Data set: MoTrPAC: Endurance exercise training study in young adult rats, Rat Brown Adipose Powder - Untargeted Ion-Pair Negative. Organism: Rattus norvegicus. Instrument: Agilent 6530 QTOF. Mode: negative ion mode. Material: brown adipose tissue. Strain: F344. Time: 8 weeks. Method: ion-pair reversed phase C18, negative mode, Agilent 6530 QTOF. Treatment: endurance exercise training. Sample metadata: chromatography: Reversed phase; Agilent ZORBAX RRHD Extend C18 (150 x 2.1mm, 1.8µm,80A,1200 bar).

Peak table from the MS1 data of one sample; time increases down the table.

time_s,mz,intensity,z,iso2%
308,533.952,3.0e3,-,-
308,371.889,2.9e3,-,-
308,305.023,2.5e3,-,-
309,440.970,2.7e3,-,-
310,516.955,4.1e3,-,-
310,396.877,2.5e3,-,-
310,471.938,2.3e3,-,-
311,267.935,1.0e4,-,-
311,416.980,3.5e3,-,-
311,598.958,2.5e3,-,-
312,299.006,1.0e4,-,-
312,340.994,4.6e3,-,-
312,218.006,3.2e3,-,-
312,507.925,2.3e3,-,-
313,316.979,7.5e3,-,-
313,318.976,3.9e3,-,-
313,334.977,2.9e3,-,-
314,447.061,5.7e3,1,-
314,498.984,4.0e3,-,-
314,525.004,2.9e3,1,-
314,314.873,2.4e3,-,-
314,202.987,2.4e3,-,-
314,545.028,2.4e3,-,-
316,274.104,3.8e3,-,-
316,573.967,2.4e3,-,-
317,455.995,4.3e3,-,-
317,422.998,3.9e3,-,-
317,497.981,3.0e3,-,-
318,574.945,2.4e3,-,-
319,99.926,7.0e3,-,-
320,251.974,6.7e3,-,-
320,462.925,3.7e3,-,-
320,549.037,3.6e3,-,-
320,593.950,3.4e3,-,-
320,464.920,3.1e3,-,-
320,480.882,2.5e3,-,-
320,195.051,2.4e3,-,-
321,467.035,1.1e4,1,-
321,544.980,1.0e4,1,-
321,189.957,1.0e4,-,-
321,891.113,5.0e3,1,-
321,557.985,3.9e3,-,-
321,415.980,3.8e3,-,-
321,207.967,3.7e3,-,-
321,566.960,3.3e3,-,-
321,579.970,3.1e3,-,-
321,558.986,3.0e3,-,-
321,227.920,2.9e3,-,-
321,235.978,2.7e3,-,-
321,562.987,2.6e3,-,-
321,913.094,2.5e3,-,-
322,543.022,6.5e3,-,-
322,292.992,3.6e3,-,-
322,560.993,3.4e3,-,-
322,209.963,3.3e3,-,-
322,625.024,2.7e3,-,-
322,531.979,2.6e3,-,-
323,367.915,6.3e3,-,-
323,679.193,5.6e3,1,-
323,491.964,3.7e3,-,-
323,586.934,2.9e3,-,-
323,580.983,2.8e3,-,-
323,517.966,2.4e3,-,-
323,352.948,2.4e3,-,-
324,491.049,3.3e3,-,-
324,492.949,2.7e3,-,-
324,779.118,2.7e3,-,-
325,415.062,7.0e3,-,-
325,432.983,5.7e3,1,-
325,353.963,3.8e3,-,-
325,445.991,3.4e3,-,-
325,320.900,3.1e3,-,-
326,504.935,4.2e3,-,-
326,373.992,4.0e3,-,-
326,388.981,2.6e3,-,-
327,448.920,2.6e3,-,-
328,293.017,6.1e3,-,-
328,375.020,5.1e3,-,-
328,332.974,2.5e3,-,-
328,326.986,2.4e3,-,-
329,241.012,6.3e3,-,-
329,293.046,4.9e3,-,-
329,283.930,3.1e3,-,-
329,445.908,2.8e3,-,-
329,423.931,2.6e3,-,-
329,252.970,2.5e3,-,-
330,247.964,6.5e3,-,-
330,329.965,3.2e3,-,-
330,527.916,2.9e3,-,-
330,405.954,2.3e3,-,-
332,250.977,3.4e3,-,-
333,363.922,3.1e3,-,-
333,505.936,2.4e3,-,-
334,412.951,3.8e3,-,-
334,443.892,3.7e3,1,-
334,481.959,2.8e3,-,-
334,535.012,2.6e3,-,-
335,388.979,1.2e4,-,-
335,445.992,1.1e4,-,-
335,371.007,7.5e3,-,-
